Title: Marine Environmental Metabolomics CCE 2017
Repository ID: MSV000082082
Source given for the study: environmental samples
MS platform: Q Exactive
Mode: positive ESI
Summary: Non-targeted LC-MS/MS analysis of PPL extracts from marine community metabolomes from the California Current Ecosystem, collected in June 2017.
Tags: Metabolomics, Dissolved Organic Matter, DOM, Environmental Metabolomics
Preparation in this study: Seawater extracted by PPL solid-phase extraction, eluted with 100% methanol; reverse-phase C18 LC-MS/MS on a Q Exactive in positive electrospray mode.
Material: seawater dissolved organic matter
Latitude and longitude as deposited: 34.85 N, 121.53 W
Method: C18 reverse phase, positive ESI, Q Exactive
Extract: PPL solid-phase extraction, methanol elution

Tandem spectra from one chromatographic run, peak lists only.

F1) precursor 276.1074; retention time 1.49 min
84.045: 5
96.044: 6
97.029: 2
98.060: 7
109.029: 3
126.055: 19
138.055: 100
144.066: 21
168.066: 16
186.076: 12
258.149: 2

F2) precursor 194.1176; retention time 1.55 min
107.049: 3
135.044: 43
141.970: 1
148.076: 2
149.060: 1
170.973: 2
176.070: 3
176.107: 3
177.103: 2
194.118: 100

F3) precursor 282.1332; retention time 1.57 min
105.070: 2
132.081: 2
149.096: 8
151.076: 9
160.076: 4
178.087: 14
191.107: 5
194.118: 10
218.118: 3
222.113: 3
224.092: 13
236.128: 29
240.123: 6
282.134: 100

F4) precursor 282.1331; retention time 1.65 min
105.070: 2
132.081: 2
149.096: 8
151.076: 9
160.076: 4
178.086: 14
191.107: 6
194.118: 11
218.118: 2
222.113: 3
224.092: 13
236.128: 30
240.123: 6
282.134: 100

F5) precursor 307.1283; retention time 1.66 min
159.080: 1
173.097: 1
187.112: 1
243.113: 1
245.129: 5
261.123: 3
263.139: 3
271.107: 2
279.134: 1
289.084: 2
289.118: 22
289.149: 2
290.101: 1
307.129: 100

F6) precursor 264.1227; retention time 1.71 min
112.076: 1
160.112: 2
181.146: 1
190.087: 1
196.097: 4
200.107: 1
202.123: 1
204.102: 3
218.119: 4
220.134: 1
236.128: 1
246.112: 11
246.149: 3
264.123: 100

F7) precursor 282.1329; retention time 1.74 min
105.070: 2
149.096: 8
151.075: 9
160.076: 4
178.086: 14
191.107: 6
194.118: 11
218.118: 3
222.112: 3
224.092: 14
236.128: 29
240.123: 7
264.123: 2
282.133: 100

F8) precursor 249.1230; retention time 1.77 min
119.086: 1
127.075: 8
144.081: 4
158.096: 9
162.091: 1
172.100: 8
187.123: 31
202.086: 6
203.118: 2
213.103: 4
231.076: 1
231.113: 18
232.133: 3
249.123: 100

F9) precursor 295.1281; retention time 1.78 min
120.081: 7
123.079: 4
147.080: 4
231.113: 7
232.098: 5
233.129: 5
249.124: 6
251.139: 4
259.107: 6
277.081: 7
277.118: 37
277.149: 4
278.104: 4
295.129: 100

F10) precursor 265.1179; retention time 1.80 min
159.117: 1
191.070: 1
203.118: 3
205.122: 2
219.113: 4
219.137: 1
220.097: 3
221.129: 4
229.099: 5
247.071: 1
247.109: 25
247.143: 5
248.091: 4
265.119: 100

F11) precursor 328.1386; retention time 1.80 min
145.101: 16
173.096: 55
177.091: 16
191.107: 17
200.107: 20
201.091: 36
219.103: 20
237.114: 22
246.113: 23
264.123: 27
292.118: 23
310.092: 32
310.128: 100
328.135: 59

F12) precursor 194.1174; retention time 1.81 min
105.045: 1
107.049: 3
135.044: 42
141.970: 2
147.117: 3
148.076: 2
148.112: 3
149.060: 1
166.086: 4
170.973: 2
176.070: 4
176.107: 4
177.102: 10
194.117: 100

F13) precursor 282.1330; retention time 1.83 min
105.070: 2
149.096: 9
151.075: 10
160.076: 4
176.107: 2
178.086: 15
191.107: 6
194.118: 11
218.118: 2
222.113: 3
224.092: 14
236.128: 30
240.123: 6
282.133: 100

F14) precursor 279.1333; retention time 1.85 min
145.101: 3
149.023: 2
159.081: 1
173.095: 1
217.097: 3
217.133: 1
233.129: 4
233.154: 1
235.144: 3
247.109: 1
261.086: 4
261.123: 15
262.109: 1
279.135: 100

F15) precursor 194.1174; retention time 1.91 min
91.054: 1
107.049: 3
135.044: 41
147.117: 3
148.076: 2
148.112: 2
149.060: 1
166.086: 4
170.973: 1
176.034: 1
176.070: 3
176.107: 5
177.102: 7
194.118: 100

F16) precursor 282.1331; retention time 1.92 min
105.070: 2
132.081: 2
149.096: 9
151.075: 9
160.076: 4
178.086: 15
191.107: 6
194.118: 11
218.118: 2
222.113: 3
224.092: 14
236.128: 30
240.123: 6
282.133: 100

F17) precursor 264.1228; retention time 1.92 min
95.049: 1
160.112: 3
196.097: 4
202.123: 1
204.101: 1
218.117: 4
219.112: 1
220.133: 1
222.113: 2
228.103: 1
236.128: 1
246.112: 15
246.151: 2
264.123: 100

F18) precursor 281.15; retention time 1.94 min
122.071: 2
123.079: 6
148.112: 2
177.102: 2
219.114: 2
221.094: 6
235.108: 2
237.123: 2
245.129: 19
263.104: 6
263.139: 21
264.084: 3
264.124: 2
281.150: 100

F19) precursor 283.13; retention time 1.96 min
149.096: 10
150.100: 22
151.076: 12
152.079: 22
178.086: 15
179.090: 36
192.110: 17
194.118: 9
195.121: 31
223.116: 9
224.092: 11
225.095: 42
237.132: 100
241.127: 21

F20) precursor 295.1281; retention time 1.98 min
145.101: 4
147.081: 4
179.056: 7
232.098: 5
233.130: 8
235.109: 4
249.087: 5
249.123: 6
259.107: 7
277.081: 6
277.118: 32
277.153: 6
278.103: 5
295.129: 100

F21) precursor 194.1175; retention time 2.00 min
100.112: 1
107.049: 2
135.044: 37
147.117: 7
148.076: 2
148.112: 10
149.059: 1
162.056: 2
166.086: 7
170.973: 1
176.071: 3
176.107: 9
177.103: 1
194.118: 100

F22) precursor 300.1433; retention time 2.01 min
149.096: 5
151.076: 8
178.086: 9
194.117: 7
220.097: 3
224.091: 9
236.092: 7
236.128: 22
238.107: 6
264.159: 3
282.065: 3
282.099: 11
282.133: 100
282.166: 4

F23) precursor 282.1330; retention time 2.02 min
105.070: 2
132.081: 2
149.096: 10
151.075: 10
160.076: 3
178.086: 14
191.107: 7
194.118: 11
218.118: 3
222.113: 3
224.092: 15
236.128: 28
240.123: 6
282.133: 100

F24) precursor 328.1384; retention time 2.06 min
159.080: 16
173.096: 49
177.090: 17
200.107: 20
201.091: 30
219.101: 18
237.112: 19
246.112: 27
264.122: 30
282.134: 17
292.118: 29
310.092: 26
310.128: 100
328.142: 74

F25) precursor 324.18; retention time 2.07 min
163.062: 12
232.097: 1
260.092: 1
260.129: 1
278.100: 1
279.133: 1
288.087: 1
288.159: 1
296.136: 3
306.094: 5
306.140: 2
306.171: 2
307.127: 2
324.181: 100

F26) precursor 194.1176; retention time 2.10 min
100.112: 2
107.049: 3
131.050: 1
135.044: 34
148.075: 1
148.112: 18
149.060: 1
149.071: 1
152.071: 1
166.086: 2
170.973: 1
176.071: 4
176.107: 15
194.118: 100

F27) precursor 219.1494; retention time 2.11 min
118.066: 2
132.045: 4
132.081: 6
138.091: 2
160.076: 100
219.149: 98

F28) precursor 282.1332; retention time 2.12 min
136.062: 3
149.096: 9
151.075: 10
178.086: 14
191.107: 6
194.118: 11
222.112: 3
224.092: 14
236.128: 29
240.123: 6
246.132: 3
264.085: 4
264.123: 4
282.134: 100

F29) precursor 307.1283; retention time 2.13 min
88.076: 3
122.060: 2
122.071: 2
173.096: 2
219.113: 3
243.113: 2
245.129: 10
261.123: 5
263.138: 6
271.107: 3
289.081: 3
289.118: 22
289.154: 3
307.129: 100

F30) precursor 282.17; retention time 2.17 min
136.062: 7
149.096: 6
151.076: 6
178.087: 8
191.106: 4
194.118: 7
222.113: 3
224.092: 9
236.128: 19
240.123: 4
264.085: 5
264.122: 5
264.163: 3
282.170: 100

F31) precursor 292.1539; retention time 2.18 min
83.073: 1
84.081: 1
96.081: 7
110.097: 3
119.086: 2
162.091: 1
176.144: 1
228.138: 3
246.113: 1
246.151: 2
256.134: 2
274.111: 2
274.144: 23
292.154: 100

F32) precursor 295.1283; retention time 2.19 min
147.081: 3
189.091: 3
231.117: 6
232.097: 3
233.129: 11
249.124: 9
250.108: 3
251.140: 4
259.106: 5
277.082: 4
277.118: 31
277.151: 3
278.102: 6
295.129: 100

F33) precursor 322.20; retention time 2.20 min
122.097: 1
123.105: 3
192.175: 2
258.113: 1
276.127: 1
277.119: 1
304.083: 1
304.122: 4
304.160: 1
304.191: 2
305.112: 1
322.201: 100

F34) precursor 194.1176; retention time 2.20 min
80.050: 1
107.049: 2
124.051: 3
135.044: 38
148.075: 1
148.112: 5
149.060: 2
166.086: 3
170.972: 1
176.070: 3
176.107: 15
194.117: 100

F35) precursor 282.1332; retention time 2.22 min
149.096: 10
151.076: 7
178.086: 12
194.118: 12
222.147: 4
224.092: 11
236.092: 7
236.128: 27
240.123: 7
246.112: 4
264.085: 9
264.119: 9
264.164: 8
282.134: 100

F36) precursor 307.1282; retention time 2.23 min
88.076: 4
122.071: 5
173.096: 2
219.113: 2
244.097: 2
245.129: 10
261.122: 5
263.140: 7
271.106: 3
289.080: 3
289.118: 24
289.154: 5
290.102: 3
307.129: 100

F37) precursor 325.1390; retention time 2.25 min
124.076: 6
173.096: 6
261.121: 9
262.107: 8
263.140: 6
279.096: 6
279.133: 11
289.077: 6
289.116: 14
290.101: 7
307.090: 11
307.129: 48
308.113: 9
325.140: 100

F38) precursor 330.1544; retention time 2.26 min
119.086: 15
130.050: 13
148.061: 35
152.071: 11
200.092: 18
202.123: 34
220.133: 27
230.118: 17
248.128: 73
266.138: 81
276.123: 20
294.133: 52
312.143: 100
330.151: 36

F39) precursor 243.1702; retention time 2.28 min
100.112: 52
109.065: 3
114.091: 100
122.060: 3
123.080: 3
124.076: 8
131.118: 50
158.081: 9
175.108: 14
179.070: 4
197.073: 5
199.180: 6
225.126: 4
243.170: 20

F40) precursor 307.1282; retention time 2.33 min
122.071: 8
173.096: 3
243.111: 4
245.129: 7
247.108: 3
261.121: 5
263.139: 5
271.108: 5
277.130: 3
289.081: 5
289.119: 29
289.153: 4
290.101: 4
307.130: 100

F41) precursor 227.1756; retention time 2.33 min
79.054: 2
96.081: 19
97.065: 1
113.107: 4
114.091: 14
115.075: 1
209.165: 22
227.176: 100

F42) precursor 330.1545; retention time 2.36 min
119.086: 30
130.050: 23
147.081: 18
148.061: 61
200.092: 20
202.123: 32
220.134: 27
230.118: 17
248.128: 79
266.139: 80
276.123: 22
294.133: 51
312.144: 100
330.153: 53

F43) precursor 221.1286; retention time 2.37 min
119.086: 1
146.084: 7
160.100: 1
163.087: 2
164.095: 2
175.074: 1
175.123: 19
177.102: 1
188.094: 2
193.062: 3
193.134: 2
203.081: 2
203.118: 42
221.129: 100

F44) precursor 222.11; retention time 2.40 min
91.054: 8
140.106: 3
147.068: 6
161.084: 5
176.107: 36
176.125: 5
178.122: 3
194.080: 3
194.116: 3
204.066: 7
204.101: 52
204.120: 16
204.139: 3
222.112: 100

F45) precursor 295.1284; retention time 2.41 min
161.097: 3
203.069: 3
231.114: 37
232.097: 3
233.094: 3
233.129: 4
235.111: 3
249.124: 10
259.107: 11
277.082: 5
277.118: 50
277.154: 5
278.102: 4
295.129: 100

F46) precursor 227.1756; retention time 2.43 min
79.054: 2
96.081: 17
97.065: 1
113.107: 3
114.091: 14
115.075: 1
121.065: 1
135.081: 1
163.075: 1
167.071: 1
209.165: 22
227.176: 100

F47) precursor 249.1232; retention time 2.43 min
127.075: 39
186.129: 2
188.144: 2
189.104: 2
202.122: 1
203.119: 5
205.134: 3
214.123: 4
231.043: 3
231.078: 2
231.115: 10
231.149: 64
249.124: 100

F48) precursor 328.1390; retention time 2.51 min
111.081: 12
145.101: 12
159.081: 18
173.096: 64
200.107: 22
201.091: 24
218.118: 13
219.102: 27
246.112: 23
264.121: 32
268.127: 14
292.118: 35
310.128: 100
328.142: 47

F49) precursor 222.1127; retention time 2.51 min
105.070: 6
122.096: 2
135.044: 5
140.107: 4
147.068: 4
148.076: 2
161.084: 3
176.107: 33
178.086: 2
194.117: 4
204.065: 4
204.102: 36
204.138: 4
222.113: 100

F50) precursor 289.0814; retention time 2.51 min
155.118: 10
184.076: 9
188.070: 3
227.082: 17
245.093: 4
271.071: 100
289.082: 100

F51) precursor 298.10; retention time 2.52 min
136.062: 100
145.032: 2
200.128: 3
262.071: 3
280.082: 2
280.118: 3
280.155: 4

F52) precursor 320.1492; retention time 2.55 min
202.123: 2
206.050: 5
230.154: 14
240.138: 4
256.134: 8
258.149: 12
266.117: 2
274.109: 3
284.128: 9
302.105: 4
302.139: 25
302.175: 4
303.134: 2
320.150: 100

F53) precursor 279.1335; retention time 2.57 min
163.087: 5
188.094: 4
216.102: 2
217.100: 3
217.134: 3
229.097: 4
233.130: 8
235.144: 3
243.115: 3
247.108: 30
261.088: 5
261.123: 23
262.106: 3
279.135: 100

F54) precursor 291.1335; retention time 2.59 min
152.071: 2
226.110: 20
227.118: 3
240.126: 20
245.132: 5
246.112: 3
247.089: 3
247.143: 3
255.149: 47
273.087: 7
273.124: 11
273.160: 51
274.108: 3
291.135: 100

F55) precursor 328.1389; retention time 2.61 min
93.070: 11
145.101: 11
159.081: 19
173.096: 73
200.107: 18
201.091: 32
218.118: 10
219.102: 29
237.112: 11
246.113: 22
264.123: 31
292.118: 27
310.128: 100
328.141: 28

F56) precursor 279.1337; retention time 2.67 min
159.081: 2
163.087: 18
216.102: 2
217.134: 9
219.116: 2
233.132: 3
235.145: 2
243.115: 3
247.108: 5
261.087: 4
261.123: 24
261.158: 2
262.107: 2
279.134: 100

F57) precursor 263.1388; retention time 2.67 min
175.075: 2
176.107: 7
201.103: 3
201.139: 2
217.138: 3
218.119: 2
219.113: 2
219.150: 2
227.082: 2
227.119: 7
245.092: 6
245.129: 22
246.076: 2
263.140: 100

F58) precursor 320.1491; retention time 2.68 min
96.081: 3
202.123: 6
202.159: 3
230.117: 2
230.154: 43
240.139: 3
246.150: 3
258.149: 18
276.160: 8
302.102: 3
302.140: 5
302.177: 3
303.135: 3
320.150: 100

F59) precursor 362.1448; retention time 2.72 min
87.044: 15
96.045: 16
110.060: 20
138.055: 42
139.039: 20
156.066: 100
174.076: 65
216.087: 99
224.092: 25
242.102: 34
260.112: 15
276.107: 16
302.123: 44
320.134: 21

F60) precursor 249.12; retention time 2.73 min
127.075: 3
160.076: 2
161.080: 5
178.106: 2
188.094: 4
203.119: 7
216.090: 7
231.113: 100
249.123: 66
